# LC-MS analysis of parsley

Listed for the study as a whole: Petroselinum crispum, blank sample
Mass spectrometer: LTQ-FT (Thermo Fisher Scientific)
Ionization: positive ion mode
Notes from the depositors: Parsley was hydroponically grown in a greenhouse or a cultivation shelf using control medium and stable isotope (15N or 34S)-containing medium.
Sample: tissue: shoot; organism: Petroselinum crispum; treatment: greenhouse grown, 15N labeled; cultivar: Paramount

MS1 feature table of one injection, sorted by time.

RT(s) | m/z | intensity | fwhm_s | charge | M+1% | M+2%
3363 | 610.376 | 1.5e4 | 14 | - | - | -
3367 | 801.221 | 2.4e4 | 14 | - | - | -
3371 | 1169.428 | 1.4e5 | 18 | 1 | 63 | -
3371 | 831.234 | 6.7e4 | 19 | 1 | 53 | -
3374 | 518.327 | 4.4e4 | 18 | 2 | 59 | -
3374 | 1105.280 | 3.6e4 | 20 | - | - | -
3374 | 621.247 | 1.7e4 | 20 | - | - | -
3377 | 711.125 | 3.8e4 | 14 | - | - | -
3377 | 670.101 | 3.4e4 | 11 | - | - | -
3377 | 398.274 | 3.0e4 | 18 | - | - | -
3380 | 671.107 | 4.2e4 | 18 | - | - | -
3380 | 640.172 | 3.3e4 | 25 | - | - | -
3380 | 348.583 | 2.8e4 | 23 | - | - | -
3380 | 1268.340 | 2.7e4 | 20 | - | - | -
3380 | 169.122 | 1.6e4 | 23 | - | - | -
3382 | 636.661 | 4.0e4 | 14 | - | - | -
3382 | 765.248 | 3.4e4 | 25 | - | - | -
3382 | 327.107 | 2.4e4 | 14 | - | - | -
3385 | 655.143 | 1.5e5 | 25 | 1 | 39 | -
3385 | 644.147 | 1.1e5 | 16 | 2 | 67 | -
3385 | 952.238 | 5.4e4 | 14 | 2 | 89 | -
3387 | 887.263 | 5.2e4 | 14 | - | - | -
3387 | 761.229 | 4.6e4 | 17 | - | - | -
3387 | 676.223 | 3.6e4 | 22 | - | - | -
3387 | 356.571 | 2.9e4 | 14 | - | - | -
3387 | 453.043 | 2.2e4 | 19 | - | - | -
3387 | 617.039 | 2.1e4 | 19 | - | - | -
3387 | 634.439 | 1.2e4 | 12 | - | - | -
3390 | 649.212 | 2.0e5 | 17 | 1 | 41 | -
3390 | 639.169 | 1.2e5 | 25 | - | - | -
3390 | 289.091 | 5.4e4 | 19 | - | - | -
3390 | 1357.404 | 5.0e4 | 14 | - | - | -
3390 | 291.086 | 4.4e4 | 27 | - | - | -
3390 | 1255.351 | 3.7e4 | 16 | - | - | -
3390 | 453.062 | 2.8e4 | 16 | - | - | -
3390 | 453.023 | 2.3e4 | 14 | - | - | -
3390 | 634.359 | 1.7e4 | 19 | - | - | -
3392 | 271.081 | 1.4e5 | 22 | - | - | -
3392 | 494.165 | 1.3e5 | 24 | 1 | 38 | -
3392 | 923.289 | 1.1e5 | 22 | - | - | -
3392 | 662.245 | 7.2e4 | 22 | - | - | -
3392 | 617.101 | 5.3e4 | 27 | - | - | -
3392 | 925.279 | 4.2e4 | 17 | - | - | -
3394 | 183.086 | 1.5e5 | 3017 | - | - | -
3394 | 307.102 | 6.8e4 | 24 | - | - | -
3394 | 599.175 | 5.3e4 | 25 | - | - | -
3394 | 741.225 | 4.3e4 | 14 | - | - | -
3394 | 453.252 | 2.1e4 | 19 | - | - | -
3396 | 1106.350 | 9.9e4 | 17 | 1 | 85 | -
3399 | 865.241 | 1.2e5 | 16 | - | - | -
3399 | 310.100 | 5.0e4 | 17 | - | - | -
3399 | 665.179 | 3.1e4 | 14 | - | - | -
3399 | 198.185 | 2.0e4 | 48 | - | - | -
3405 | 1048.305 | 1.7e5 | 17 | 1 | 57 | -
3405 | 479.155 | 7.0e4 | 20 | - | - | -
3405 | 703.186 | 6.1e4 | 17 | - | - | -
3405 | 830.228 | 3.4e4 | 17 | - | - | -
3410 | 597.101 | 1.4e5 | 40 | - | - | -
3410 | 542.137 | 8.9e4 | 27 | - | - | -
3410 | 395.057 | 5.8e4 | 27 | - | - | -
3410 | 971.247 | 5.7e4 | 27 | - | - | -
3413 | 1347.322 | 1.4e5 | 19 | 1 | 64 | 27
3413 | 381.035 | 3.3e4 | 16 | - | - | -
3413 | 576.044 | 1.8e4 | 33 | - | - | -
3416 | 643.151 | 1.2e5 | 27 | - | - | -
3416 | 607.129 | 1.1e5 | 30 | 1 | 30 | -
3416 | 519.114 | 9.4e4 | 42 | 1 | 32 | -
3416 | 1155.237 | 7.9e4 | 34 | 1 | 67 | -
3416 | 1121.281 | 7.5e4 | 22 | - | - | -
3416 | 581.127 | 7.3e4 | 40 | - | - | -
3416 | 935.234 | 5.5e4 | 16 | - | - | -
3418 | 625.140 | 1.3e5 | 27 | 1 | 30 | -
3418 | 956.246 | 7.3e4 | 27 | - | - | -
3418 | 359.076 | 5.1e4 | 30 | - | - | -
3418 | 1381.192 | 4.8e4 | 19 | - | - | -
3418 | 576.093 | 3.0e4 | 40 | - | - | -
3418 | 395.035 | 2.7e4 | 27 | - | - | -
3421 | 604.203 | 1.1e5 | 30 | - | - | -
3421 | 771.176 | 9.4e4 | 27 | - | - | -
3421 | 830.216 | 4.0e4 | 13 | - | - | -
3421 | 558.995 | 2.0e4 | 21 | - | - | -
3424 | 865.167 | 6.2e4 | 28 | 2 | 115 | -
3424 | 598.104 | 4.8e4 | 31 | - | - | -
3426 | 1139.258 | 5.9e4 | 28 | - | - | -
3426 | 486.327 | 5.1e4 | 18 | - | - | -
3426 | 857.183 | 3.8e4 | 15 | - | - | -
3429 | 586.104 | 8.4e4 | 31 | 2 | 66 | -
3429 | 635.263 | 5.5e4 | 12 | - | - | -
3429 | 1144.737 | 3.9e4 | 28 | - | - | -
3429 | 578.620 | 3.3e4 | 9 | - | - | -
3429 | 582.124 | 2.6e4 | 24 | - | - | -
3432 | 721.198 | 1.1e5 | 22 | 1 | 38 | -
3432 | 654.092 | 5.6e4 | 19 | - | - | -
3432 | 1209.295 | 4.3e4 | 13 | - | - | -
3432 | 319.563 | 3.5e4 | 24 | - | - | -
3432 | 1381.255 | 2.4e4 | 21 | - | - | -
3442 | 565.155 | 3.9e4 | 145 | - | - | -
3442 | 1049.307 | 3.1e4 | 15 | - | - | -
3445 | 309.097 | 1.2e5 | 23 | 1 | 16 | -
3445 | 490.171 | 3.6e4 | 23 | - | - | -
3445 | 751.208 | 3.1e4 | 15 | - | - | -
3450 | 530.353 | 5.9e4 | 19 | 1 | 30 | -
3450 | 801.219 | 4.0e4 | 16 | - | - | -
3450 | 952.357 | 3.8e4 | 16 | - | - | -
3450 | 935.336 | 2.4e4 | 19 | - | - | -
3454 | 1191.281 | 1.2e5 | 20 | 1 | 55 | -
3454 | 589.155 | 3.7e4 | 28 | - | - | -
3454 | 606.181 | 3.0e4 | 28 | - | - | -
3454 | 425.110 | 2.0e4 | 25 | - | - | -
3458 | 803.217 | 1.1e5 | 25 | 1 | 46 | 19
3467 | 574.379 | 8.8e4 | 18 | 1 | 30 | -
3467 | 733.197 | 5.9e4 | 22 | 1 | 36 | -
3467 | 681.166 | 4.5e4 | 137 | 1 | 37 | -
3471 | 857.249 | 9.6e4 | 27 | 1 | 49 | -
3471 | 651.286 | 1.7e4 | 26 | - | - | -
3471 | 719.344 | 1.3e4 | 18 | - | - | -
3475 | 503.153 | 2.3e4 | 23 | - | - | -
3480 | 835.263 | 1.2e5 | 23 | 1 | 41 | -
3480 | 618.406 | 8.6e4 | 23 | 1 | 30 | -
3480 | 831.234 | 2.6e4 | 43 | - | - | -
3485 | 605.254 | 1.3e5 | 23 | 1 | 36 | -
3485 | 606.406 | 2.8e4 | 23 | - | - | -
3485 | 863.254 | 1.4e4 | 45 | - | - | -
3494 | 819.270 | 7.8e4 | 22 | 1 | 40 | -
3494 | 665.236 | 2.5e4 | 22 | - | - | -
3498 | 662.431 | 6.4e4 | 17 | - | - | -
3498 | 650.431 | 4.4e4 | 27 | 1 | 36 | -
3502 | 470.231 | 1.2e5 | 17 | 1 | 20 | -
3502 | 183.101 | 4.2e4 | 27 | - | - | -
3502 | 511.099 | 1.7e4 | 18 | - | - | -
3507 | 493.238 | 1.9e5 | 18 | 1 | 30 | -
3507 | 473.144 | 8.2e4 | 26 | 1 | 23 | -
3507 | 962.307 | 5.6e4 | 22 | - | - | -
3507 | 694.457 | 5.3e4 | 23 | 1 | 36 | -
3512 | 420.223 | 9.2e4 | 23 | 1 | 21 | -
3512 | 935.332 | 3.2e4 | 19 | - | - | -
3512 | 706.458 | 2.8e4 | 22 | - | - | -
3512 | 683.285 | 1.8e4 | 21 | - | - | -
3512 | 1381.201 | 1.3e4 | 30 | - | - | -
3516 | 667.290 | 8.1e4 | 22 | 1 | 40 | -
3516 | 807.193 | 2.2e4 | 39 | - | - | -
3521 | 738.485 | 5.1e4 | 16 | - | - | -
3521 | 378.260 | 3.0e4 | 16 | 2 | 44 | -
3521 | 525.258 | 2.3e4 | 16 | - | - | -
3524 | 859.264 | 9.1e4 | 25 | 1 | 43 | -
3524 | 831.233 | 5.1e4 | 16 | - | - | -
3524 | 954.253 | 1.9e4 | 42 | - | - | -
3528 | 400.272 | 5.6e4 | 21 | 2 | 35 | -
3528 | 782.509 | 4.8e4 | 21 | - | - | -
3533 | 771.213 | 4.6e4 | 25 | 1 | 41 | -
3533 | 954.235 | 1.5e4 | 66 | - | - | -
3537 | 422.285 | 6.0e4 | 23 | 2 | 39 | -
3537 | 826.535 | 3.4e4 | 16 | - | - | -
3537 | 491.337 | 1.5e4 | 16 | - | - | -
3541 | 870.561 | 2.1e4 | 18 | - | - | -
3541 | 565.272 | 1.9e4 | 18 | - | - | -
3541 | 665.271 | 1.7e4 | 14 | - | - | -
3544 | 444.298 | 7.1e4 | 22 | 2 | 42 | -
3547 | 617.186 | 1.2e5 | 28 | 1 | 35 | 10
3547 | 453.139 | 9.2e4 | 28 | 1 | 22 | -
3547 | 471.149 | 7.4e4 | 28 | 1 | 24 | -
3547 | 494.166 | 4.1e4 | 23 | - | - | -
3547 | 833.246 | 1.8e4 | 28 | 1 | 32 | -
3547 | 1193.358 | 1.6e4 | 81 | - | - | -
3547 | 655.139 | 1.5e4 | 22 | - | - | -
3547 | 435.128 | 1.4e4 | 18 | - | - | -
3547 | 671.108 | 1.4e4 | 24 | - | - | -
3550 | 801.223 | 2.1e5 | 19 | 1 | 40 | 13
3550 | 781.196 | 8.3e4 | 19 | 1 | 38 | -
3550 | 952.359 | 6.8e4 | 19 | - | - | -
3550 | 466.311 | 6.7e4 | 19 | 2 | 44 | -
3555 | 488.323 | 5.7e4 | 23 | 2 | 51 | -
3560 | 396.222 | 4.3e4 | 24 | - | - | -
3560 | 845.286 | 2.1e4 | 19 | - | - | -
3560 | 925.277 | 1.8e4 | 60 | - | - | -
3560 | 860.262 | 1.7e4 | 30 | - | - | -
3560 | 345.264 | 1.6e4 | 19 | - | - | -
3560 | 361.186 | 1.3e4 | 19 | - | - | -
3565 | 510.337 | 3.1e4 | 19 | 2 | 64 | -
3565 | 618.312 | 2.6e4 | 23 | - | - | -
3565 | 784.253 | 1.4e4 | 23 | 2 | 99 | -
3570 | 765.222 | 4.7e4 | 20 | 1 | 38 | -
3577 | 747.211 | 1.7e4 | 27 | - | - | -
3580 | 801.262 | 3.4e4 | 16 | - | - | -
3583 | 983.318 | 1.4e5 | 16 | 1 | 52 | 17
3583 | 721.196 | 2.1e4 | 83 | 1 | 52 | -
3583 | 651.289 | 1.8e4 | 15 | - | - | -
3583 | 847.225 | 1.6e4 | 60 | 1 | 62 | -
3586 | 395.097 | 1.9e5 | 31 | 1 | 22 | -
3586 | 1117.279 | 7.4e4 | 91 | 1 | 59 | 25
3586 | 413.108 | 7.0e4 | 27 | 1 | 18 | -
3586 | 436.124 | 6.3e4 | 23 | - | - | -
3586 | 259.149 | 3.9e4 | 31 | - | - | -
3586 | 654.090 | 3.0e4 | 19 | 1 | 35 | -
3586 | 581.126 | 1.8e4 | 37 | - | - | -
3586 | 781.189 | 1.6e4 | 34 | - | - | -
3589 | 1134.308 | 7.6e4 | 99 | 1 | 59 | 26
3589 | 861.282 | 2.0e4 | 25 | - | - | -
3589 | 576.397 | 1.6e4 | 18 | - | - | -
3592 | 669.179 | 2.7e4 | 15 | - | - | -
